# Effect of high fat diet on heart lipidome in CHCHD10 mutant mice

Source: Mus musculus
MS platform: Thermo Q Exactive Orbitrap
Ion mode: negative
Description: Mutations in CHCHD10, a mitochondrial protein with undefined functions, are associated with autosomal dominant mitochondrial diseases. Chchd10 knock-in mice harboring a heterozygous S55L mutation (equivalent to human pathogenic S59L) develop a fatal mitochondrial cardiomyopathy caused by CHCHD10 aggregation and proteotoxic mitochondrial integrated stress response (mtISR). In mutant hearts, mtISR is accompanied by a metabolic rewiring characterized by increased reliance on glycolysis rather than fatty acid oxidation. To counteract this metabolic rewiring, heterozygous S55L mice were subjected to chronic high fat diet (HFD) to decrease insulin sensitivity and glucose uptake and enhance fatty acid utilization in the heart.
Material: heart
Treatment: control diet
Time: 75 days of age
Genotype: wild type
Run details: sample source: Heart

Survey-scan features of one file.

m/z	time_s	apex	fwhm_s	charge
1455.970	1372	6.5e5	11	1
1475.988	1373	2.3e7	21	1
691.002	1374	6.6e5	315	-
1502.002	1376	3.0e6	23	1
1527.011	1376	7.9e5	18	1
693.998	1376	7.4e5	315	1
1463.994	1377	6.2e5	12	1
692.001	1379	6.9e5	315	-
1452.997	1383	2.6e7	11	1
1425.980	1383	4.9e6	11	1
1399.964	1383	8.9e5	13	1
1457.982	1383	7.3e5	16	1
1478.007	1384	1.2e7	12	1
692.997	1384	1.5e6	316	-
1504.019	1385	1.2e6	21	1
1483.999	1385	6.7e5	11	1
1427.996	1392	3.1e6	11	1
1401.981	1393	1.5e6	10	1
1456.017	1393	1.3e6	13	-
1481.025	1394	1.9e6	21	1
1403.996	1403	1.3e6	11	1
325.185	1419	8.3e5	282	1
311.169	1419	8.2e5	280	1
588.899	1646	1.3e6	7	1
520.911	1646	1.2e6	7	1
452.924	1646	9.4e5	9	1
316.948	1646	9.1e5	9	1
656.887	1646	7.7e5	7	1
384.936	1646	7.0e5	9	1
248.961	1646	6.6e5	9	1
